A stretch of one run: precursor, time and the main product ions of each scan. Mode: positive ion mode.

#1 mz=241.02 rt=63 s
ProductMz INTENSITY
48.76 59
50.70 46
64.47 48
75.25 44
76.56 49
107.00 60
116.96 54
117.53 47
136.59 49
146.20 44
147.53 47
150.44 62
154.99 85
157.99 44
162.42 48
162.97 999
163.98 138
164.93 55
164.97 155
165.09 50
180.98 407
181.56 57
182.97 55
195.13 51
198.99 73
199.95 46
209.64 50
240.99 48

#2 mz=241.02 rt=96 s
ProductMz INTENSITY
82.47 55
89.77 53
95.09 55
104.96 49
111.05 64
134.97 50
154.00 49
157.20 56
160.05 50
161.04 69
162.97 999
163.98 134
164.91 49
164.97 107
169.98 60
180.88 60
180.98 409
182.64 62
182.99 63
198.10 57
198.99 93
204.00 95
217.95 57
221.94 55
238.96 47
239.12 49
240.99 55
241.11 56

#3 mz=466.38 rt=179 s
ProductMz INTENSITY
157.10 41
183.11 42
185.13 35
209.13 49
211.14 31
225.16 58
227.14 45
295.21 33
295.24 37
319.24 73
320.24 59
337.25 177
338.25 93
412.28 999
413.29 513
414.29 53
430.30 799
431.30 266
432.30 86
448.30 137
449.31 69
466.32 168

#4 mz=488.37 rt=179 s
ProductMz INTENSITY
157.91 33
164.91 32
239.10 42
263.13 32
286.91 31
288.92 39
310.45 41
312.21 41
323.80 37
350.88 35
360.89 37
361.31 39
384.08 36
389.88 43
393.59 41
413.26 106
414.27 59
420.87 37
426.25 35
426.30 33
452.28 33
454.25 42
470.28 59
471.29 59
476.78 39
485.79 36
488.13 42
488.30 999

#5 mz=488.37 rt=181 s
ProductMz INTENSITY
149.10 16
200.55 20
216.31 18
279.09 14
290.12 16
326.59 15
330.93 15
336.23 14
343.05 14
343.55 18
360.63 17
390.09 16
390.18 18
395.25 15
405.36 15
412.28 30
412.75 18
413.26 53
414.28 22
421.73 16
457.12 15
470.28 63
471.28 29
472.30 20
485.78 15
486.79 22
487.97 15
488.30 999

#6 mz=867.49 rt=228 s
ProductMz INTENSITY
437.19 52
453.17 999
454.17 327
455.17 149
456.17 31

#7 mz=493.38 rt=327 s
ProductMz INTENSITY
174.03 63
234.95 52
243.12 58
271.04 62
279.15 52
280.21 58
287.14 51
288.23 59
288.92 76
307.31 52
313.90 59
324.88 51
328.89 59
356.93 51
357.15 93
366.86 64
395.22 51
398.87 103
398.96 73
405.84 51
410.78 52
418.88 63
419.17 75
423.19 54
447.38 55
450.18 51
452.23 51
493.31 999

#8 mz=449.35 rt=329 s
ProductMz INTENSITY
116.36 50
144.07 59
174.17 62
198.10 51
199.09 53
225.08 65
226.95 50
238.41 62
243.94 68
326.08 55
339.93 54
355.85 47
362.00 68
364.01 47
375.15 47
385.19 50
385.24 58
386.00 64
397.04 62
406.22 54
407.25 59
408.18 49
410.16 59
432.85 50
449.17 63
449.22 54
449.29 999
449.39 50

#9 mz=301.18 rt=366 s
ProductMz INTENSITY
71.78 32
106.30 39
123.01 39
142.81 35
149.94 37
165.97 31
166.17 39
167.05 34
188.99 33
212.92 48
221.54 31
221.85 33
232.92 31
241.15 40
245.08 37
245.45 32
258.24 33
266.08 42
270.65 35
271.92 33
299.07 41
299.20 999
301.14 525

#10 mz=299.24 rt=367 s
ProductMz INTENSITY
50.64 28
70.30 21
101.01 24
118.46 21
120.94 27
123.11 24
134.10 23
149.98 23
152.11 28
152.84 23
153.13 21
158.93 22
176.15 28
196.87 21
203.94 21
216.94 24
233.01 21
256.97 26
257.25 21
258.28 38
260.65 26
277.27 30
280.91 22
287.99 23
290.97 28
297.16 24
297.18 21
299.20 999

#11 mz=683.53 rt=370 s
ProductMz INTENSITY
79.28 30
81.10 20
158.97 23
215.12 19
220.92 24
226.95 31
226.97 21
278.89 19
288.92 22
299.20 20
331.17 23
335.06 24
410.03 29
411.09 20
414.79 20
428.86 20
482.90 19
485.73 21
506.85 21
526.12 33
528.84 23
560.84 19
590.77 19
596.75 20
616.79 23
620.81 23
661.20 27
683.43 999

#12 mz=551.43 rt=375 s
ProductMz INTENSITY
172.07 50
197.33 54
200.95 63
215.09 48
218.08 50
240.88 61
250.93 62
276.87 61
288.15 77
288.91 58
299.20 44
338.02 48
425.21 46
439.45 62
441.97 69
465.24 89
466.26 51
479.28 74
503.59 82
551.35 999
551.48 52

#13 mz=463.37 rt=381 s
ProductMz INTENSITY
119.08 54
127.04 45
155.06 38
156.07 58
157.08 46
172.05 38
187.23 38
203.07 43
237.09 46
259.00 39
310.91 42
314.63 43
328.91 44
329.89 49
354.57 45
378.19 55
390.04 47
401.17 43
407.25 44
419.18 44
419.21 54
420.18 85
437.26 47
461.32 40
463.30 999
463.37 39

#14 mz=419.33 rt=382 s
ProductMz INTENSITY
121.83 67
140.07 64
174.41 67
283.98 79
291.93 59
293.13 59
302.32 72
345.14 62
347.18 75
349.66 59
357.78 72
369.92 54
419.18 117
419.28 999

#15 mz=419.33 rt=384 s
ProductMz INTENSITY
108.93 23
135.40 20
171.06 15
174.02 17
200.97 21
217.05 13
220.93 15
235.74 16
274.19 16
279.05 18
283.10 21
286.90 15
288.93 12
293.13 34
309.20 14
315.97 13
333.17 15
350.89 25
351.87 20
356.41 18
377.21 15
416.75 23
418.94 9
419.18 180
419.28 999

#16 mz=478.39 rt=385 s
ProductMz INTENSITY
144.08 45
212.77 35
262.91 35
341.23 34
341.44 40
342.92 37
350.19 41
351.04 34
352.29 40
361.97 31
363.15 39
371.17 33
418.20 31
434.26 78
435.26 58
439.20 36
439.27 34
441.77 34
459.90 50
466.74 36
475.35 35
475.81 32
475.99 34
478.09 33
478.15 31
478.24 37
478.32 999
478.50 31

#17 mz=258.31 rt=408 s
ProductMz INTENSITY
67.89 96
120.03 63
125.14 66
127.08 79
127.14 71
149.06 75
155.10 90
175.11 79
178.99 66
188.98 50
189.17 61
197.02 58
204.10 83
206.03 55
207.19 68
209.99 49
214.91 69
218.91 55
228.95 57
232.44 72
233.23 63
234.05 55
255.43 75
256.26 160
256.30 80
258.28 999

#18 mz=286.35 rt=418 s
ProductMz INTENSITY
57.56 23
97.87 21
113.13 27
115.11 22
117.68 25
126.73 26
127.12 26
131.11 29
146.12 26
179.26 25
207.14 22
213.07 21
220.93 37
221.53 38
229.09 22
231.11 22
233.14 22
243.14 23
259.82 29
266.15 25
268.30 55
269.31 21
271.62 27
283.82 23
284.29 103
284.33 125
284.38 23
286.31 999

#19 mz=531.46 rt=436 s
ProductMz INTENSITY
153.06 83
177.11 67
220.94 62
232.98 74
236.13 90
258.32 105
259.92 69
262.93 115
278.22 92
279.20 69
288.92 74
295.21 66
322.79 76
356.89 67
394.89 80
413.12 64
415.87 69
419.82 71
423.78 83
428.07 76
436.01 94
472.94 64
480.07 81
490.54 64
497.81 99
515.52 96
531.31 66
531.38 999

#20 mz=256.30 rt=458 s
ProductMz INTENSITY
66.46 27
83.31 29
90.98 25
107.97 31
126.03 29
143.31 36
149.13 29
150.96 27
153.06 38
156.89 25
165.16 25
173.97 28
174.90 27
176.13 31
177.10 33
178.98 26
184.98 32
188.98 34
192.62 29
195.19 37
198.88 28
208.08 26
250.93 28
251.50 31
253.91 27
254.08 27
255.96 25
256.26 999

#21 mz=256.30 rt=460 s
ProductMz INTENSITY
67.21 47
82.28 54
107.97 54
121.10 80
123.10 67
127.88 56
145.10 59
147.20 51
156.89 56
160.03 47
170.02 50
183.08 55
184.98 67
189.03 50
189.99 55
191.99 65
194.12 51
195.91 48
207.38 68
213.92 68
223.02 71
224.20 65
227.10 48
232.93 55
234.50 58
241.03 54
243.05 50
256.26 999

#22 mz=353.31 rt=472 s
ProductMz INTENSITY
65.33 87
102.04 97
105.46 89
113.08 99
125.13 84
130.04 84
136.06 86
142.56 87
158.97 89
216.92 71
226.95 91
267.94 86
272.88 108
274.15 97
277.18 80
288.92 206
300.92 100
303.98 73
305.23 78
322.79 95
333.99 100
338.34 89
348.23 74
349.19 73
351.18 80
351.24 86
351.28 73
353.26 999

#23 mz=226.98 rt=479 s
ProductMz INTENSITY
57.13 523
97.97 725
98.98 500
119.02 630
126.36 511
128.95 511
130.94 511
131.99 535
136.72 666
145.93 547
159.00 535
165.13 642
175.12 523
185.93 535
186.02 583
186.61 666
187.96 666
193.97 595
194.26 559
194.64 511
198.09 523
203.13 856
203.62 523
204.66 701
207.18 571
210.22 820
227.13 535
227.15 999

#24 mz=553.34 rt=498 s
ProductMz INTENSITY
158.97 62
184.22 57
211.52 61
226.96 75
230.93 54
243.94 49
264.13 51
282.89 53
288.81 56
336.92 49
418.88 47
440.27 58
457.80 56
472.30 56
479.35 54
496.21 71
518.33 58
518.39 56
533.29 60
543.01 56
551.19 61
553.13 72
553.26 999

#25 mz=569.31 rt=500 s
ProductMz INTENSITY
158.97 36
172.81 43
220.93 36
226.95 79
226.98 39
263.15 49
288.93 42
294.97 42
296.18 69
297.96 49
304.90 44
340.07 37
359.25 38
362.92 63
371.12 37
396.18 48
430.92 48
431.01 47
431.84 43
435.88 39
494.01 40
497.30 43
505.23 43
541.76 44
567.13 77
567.29 38
569.12 47
569.23 999

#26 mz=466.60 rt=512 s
ProductMz INTENSITY
166.09 70
177.12 73
230.39 72
241.27 66
242.28 67
258.11 57
276.30 55
314.85 64
353.26 67
384.21 54
385.18 48
399.19 55
401.17 63
401.34 55
432.25 66
466.32 160
466.53 999
466.82 141
466.86 51

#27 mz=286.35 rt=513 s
ProductMz INTENSITY
69.39 44
97.10 29
111.08 26
127.14 31
128.23 28
129.58 29
131.16 29
135.82 29
146.12 29
191.10 30
201.01 31
210.13 24
219.62 33
219.86 25
220.93 69
226.44 28
244.66 32
259.46 26
267.08 26
268.30 30
284.16 24
284.25 29
284.29 122
284.33 25
286.17 26
286.31 999
286.50 28

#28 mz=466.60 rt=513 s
ProductMz INTENSITY
62.26 63
104.12 49
135.05 60
158.96 72
194.93 53
204.34 43
226.95 52
242.29 48
280.90 73
300.80 58
310.87 59
353.26 97
353.87 55
361.29 59
365.15 48
377.08 55
383.14 47
404.91 64
435.89 53
440.75 47
442.19 49
447.87 51
463.30 49
463.78 44
464.87 57
466.32 263
466.53 999
466.82 201

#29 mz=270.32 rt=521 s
ProductMz INTENSITY
121.09 55
138.09 61
157.08 42
158.96 49
166.92 48
183.06 47
195.18 70
238.11 54
246.87 60
270.28 999

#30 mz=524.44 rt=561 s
ProductMz INTENSITY
132.08 68
134.11 60
158.96 103
214.15 70
224.07 59
231.21 74
252.89 60
254.87 68
274.98 55
321.00 54
322.92 64
388.85 58
390.26 58
401.95 54
406.28 52
456.84 67
478.82 52
480.96 81
489.30 63
513.36 62
519.33 71
521.84 56
522.21 60
522.60 893
522.84 67
524.36 999
524.60 113
524.70 74

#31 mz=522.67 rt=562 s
ProductMz INTENSITY
142.37 83
144.07 45
184.89 59
208.80 45
209.12 42
214.15 56
226.95 44
258.08 49
270.32 63
284.11 45
288.92 49
292.91 49
317.90 58
320.86 44
337.84 45
343.18 61
349.17 45
359.96 45
363.17 47
395.12 49
396.32 51
426.86 55
431.93 56
449.24 45
480.66 44
505.01 50
520.57 45
522.59 999

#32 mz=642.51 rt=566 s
ProductMz INTENSITY
133.09 50
221.14 53
226.95 148
243.17 68
288.92 62
301.18 58
340.93 64
361.23 52
361.91 49
426.15 58
430.92 93
446.87 49
447.92 59
489.82 53
503.32 53
505.21 62
535.49 57
568.51 49
571.97 55
596.82 57
606.38 50
627.59 63
639.94 135
640.44 106
640.54 61
640.94 97
642.42 999
642.61 90

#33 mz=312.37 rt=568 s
ProductMz INTENSITY
107.96 54
128.11 66
162.09 61
166.73 47
218.64 49
226.95 95
239.09 47
241.91 54
259.10 66
272.97 45
295.22 45
309.13 60
309.21 46
309.30 44
310.13 71
310.31 51
312.19 45
312.33 999

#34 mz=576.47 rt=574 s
ProductMz INTENSITY
158.97 91
166.17 98
184.98 73
226.95 146
242.93 110
252.88 71
261.03 84
284.74 82
306.89 85
307.89 73
341.35 75
356.90 71
375.16 91
430.14 75
438.15 73
441.29 71
444.86 78
467.11 77
487.42 82
507.94 71
533.32 84
534.84 71
541.58 77
551.09 71
573.44 108
574.40 127
576.39 999
576.77 73

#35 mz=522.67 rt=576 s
ProductMz INTENSITY
128.41 74
166.00 67
184.89 185
222.93 74
250.11 63
322.89 67
372.85 52
385.17 57
388.84 55
398.89 54
404.94 74
413.17 76
465.03 70
477.86 51
498.90 82
500.29 101
504.85 60
506.52 73
522.60 999

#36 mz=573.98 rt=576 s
ProductMz INTENSITY
111.12 732
193.14 909
199.12 624
307.15 713
383.58 678
385.18 856
439.15 695
439.25 660
441.16 695
482.74 732
491.78 606
508.26 999
526.33 856
526.84 695
529.87 856
531.17 624
565.42 802
565.90 660
569.51 624
571.13 874
571.40 660
571.45 695
573.90 874

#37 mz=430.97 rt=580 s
ProductMz INTENSITY
60.15 64
74.09 69
135.05 75
158.97 212
179.00 86
184.89 110
217.02 83
226.95 999
227.95 59
228.96 61
252.87 68
311.29 142
314.70 63
317.18 73
317.24 64
320.86 75
321.06 88
334.30 61
362.92 78
397.07 64
429.28 69
429.32 61
429.46 61
431.18 73
431.25 51
431.29 78
431.33 71
431.35 166

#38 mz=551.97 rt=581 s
ProductMz INTENSITY
158.96 688
162.94 671
199.12 688
220.94 671
226.95 507
227.95 655
243.94 770
266.92 737
312.32 671
329.26 688
334.20 901
342.20 819
358.76 868
415.92 606
416.88 999
417.81 638
424.81 720
475.25 573
481.25 671
516.77 786
537.38 671
543.43 606
549.62 802
549.92 573
551.62 557
551.92 720

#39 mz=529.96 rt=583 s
ProductMz INTENSITY
158.96 455
207.62 481
226.95 999
254.14 481
283.17 506
305.91 506
329.25 493
351.69 582
395.22 658
469.42 455
485.11 531
495.34 443
521.37 531
521.87 557
523.38 531
527.38 594
528.39 443
529.87 898

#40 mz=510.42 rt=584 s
ProductMz INTENSITY
148.04 87
226.96 71
254.15 107
262.90 89
266.37 107
266.65 122
306.89 75
321.26 100
330.25 100
373.21 93
380.25 118
398.24 80
410.46 118
468.70 111
507.31 84
507.84 102
508.06 80
508.28 82
508.40 100
508.55 149
508.58 211
510.34 999
510.42 84
510.55 264
510.58 160

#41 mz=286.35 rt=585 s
ProductMz INTENSITY
97.10 96
99.71 72
103.09 63
109.09 72
111.12 70
125.09 142
131.11 84
164.35 91
166.97 80
177.17 63
181.15 67
191.17 63
216.21 67
220.94 125
224.21 86
226.47 74
227.39 99
240.08 67
244.36 82
267.27 65
268.27 72
284.29 96
284.33 123
286.13 77
286.21 173
286.28 147
286.31 999
286.35 157

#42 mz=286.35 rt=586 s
ProductMz INTENSITY
48.90 51
65.40 39
66.02 37
101.06 39
134.07 48
167.14 47
167.33 35
189.72 70
199.06 40
209.15 43
216.20 41
219.20 46
220.93 40
240.99 43
249.25 36
267.21 49
268.30 53
270.28 39
280.94 43
284.16 74
284.19 39
284.29 85
286.25 52
286.31 999

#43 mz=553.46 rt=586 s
ProductMz INTENSITY
177.11 62
225.22 55
226.96 60
228.92 61
285.25 55
298.00 64
327.20 60
352.91 61
372.91 60
394.76 65
408.92 58
486.97 62
488.32 61
489.16 58
499.02 58
523.84 65
525.64 71
537.00 83
542.37 67
543.38 85
550.63 86
550.94 54
551.11 69
551.33 83
551.57 68
551.63 73
553.25 54
553.38 999

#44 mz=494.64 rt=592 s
ProductMz INTENSITY
53.81 38
100.28 47
143.08 48
158.96 68
209.02 49
211.97 49
220.94 51
226.95 279
261.18 46
268.30 40
270.32 54
271.62 56
271.99 46
288.92 159
323.14 43
355.11 42
362.93 46
378.81 42
428.87 50
433.34 53
451.24 42
453.11 46
474.29 47
489.82 39
490.27 40
492.55 163
494.56 999
494.96 51

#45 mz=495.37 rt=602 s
ProductMz INTENSITY
102.54 11
158.96 21
166.08 10
174.00 12
226.95 90
289.91 9
294.94 11
311.83 9
316.83 12
320.09 13
362.93 23
363.79 10
376.87 11
382.83 10
430.91 13
434.33 9
465.80 10
469.87 11
490.03 10
492.54 30
493.56 37
494.97 10
495.18 10
495.22 17
495.30 999
495.42 13
495.47 13
495.57 59

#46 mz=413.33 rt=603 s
ProductMz INTENSITY
98.15 48
130.05 48
140.05 49
189.50 64
241.08 49
252.87 56
255.00 57
257.00 57
271.99 53
301.14 53
343.77 53
371.16 44
371.24 48
393.37 52
410.47 158
410.97 52
411.31 109
411.47 90
413.20 67
413.27 999
413.38 52

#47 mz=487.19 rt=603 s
ProductMz INTENSITY
54.25 91
68.42 102
75.21 87
116.05 135
117.05 94
172.12 999
173.12 246
226.96 122
247.73 111
264.13 100
278.18 87
297.03 91
305.13 83
334.31 104
352.81 78
361.20 209
373.18 104
404.23 94
417.26 98
440.15 78
442.98 81
473.32 85
474.31 144
484.25 87
485.29 98
485.35 255
487.33 94
487.36 85

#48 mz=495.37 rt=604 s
ProductMz INTENSITY
90.97 17
114.32 18
158.97 19
219.68 17
220.95 19
226.95 300
260.34 22
284.29 20
288.92 23
294.94 36
359.15 18
360.32 20
362.93 90
363.92 19
382.32 18
385.27 19
392.11 17
404.76 17
422.79 18
425.32 20
428.22 18
430.29 18
430.92 49
488.88 18
492.55 26
493.55 37
495.30 999
495.57 118

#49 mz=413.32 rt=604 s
ProductMz INTENSITY
107.08 60
109.07 43
109.10 115
235.13 46
242.29 53
247.04 42
252.63 43
259.91 37
280.29 38
300.39 59
301.14 108
302.14 43
303.10 40
318.17 37
343.13 73
362.84 47
370.18 37
371.16 110
380.41 40
389.17 40
391.09 39
410.47 154
411.25 41
411.47 160
412.96 42
413.20 39
413.27 999
413.33 76

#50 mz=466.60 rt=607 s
ProductMz INTENSITY
57.90 18
112.19 20
128.95 15
130.22 15
226.95 37
242.27 18
312.85 19
315.15 18
332.83 19
336.17 19
352.32 17
355.26 28
363.63 15
368.00 16
379.61 20
400.26 15
400.82 15
404.83 24
430.90 18
443.36 21
450.32 19
453.25 21
463.29 16
464.21 15
466.32 61
466.53 999
466.67 16
466.82 54

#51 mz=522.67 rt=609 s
ProductMz INTENSITY
99.62 37
184.89 77
226.99 37
270.31 35
271.32 45
289.16 37
298.36 44
309.39 39
315.19 118
319.87 38
320.86 125
325.19 35
362.94 33
374.26 35
388.85 38
453.39 32
455.07 38
456.84 34
474.62 36
488.36 32
495.18 35
501.52 35
519.36 46
519.84 36
520.57 38
522.37 35
522.42 38
522.60 999

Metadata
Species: Cyanobacteria
MS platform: maXis
Study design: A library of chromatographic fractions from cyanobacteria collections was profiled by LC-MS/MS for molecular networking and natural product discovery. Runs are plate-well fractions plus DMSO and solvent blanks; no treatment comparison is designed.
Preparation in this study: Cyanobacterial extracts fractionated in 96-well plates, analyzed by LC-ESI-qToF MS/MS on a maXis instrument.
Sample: method: LC-ESI-qToF MS/MS, maXis
Data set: Cyanobacteria
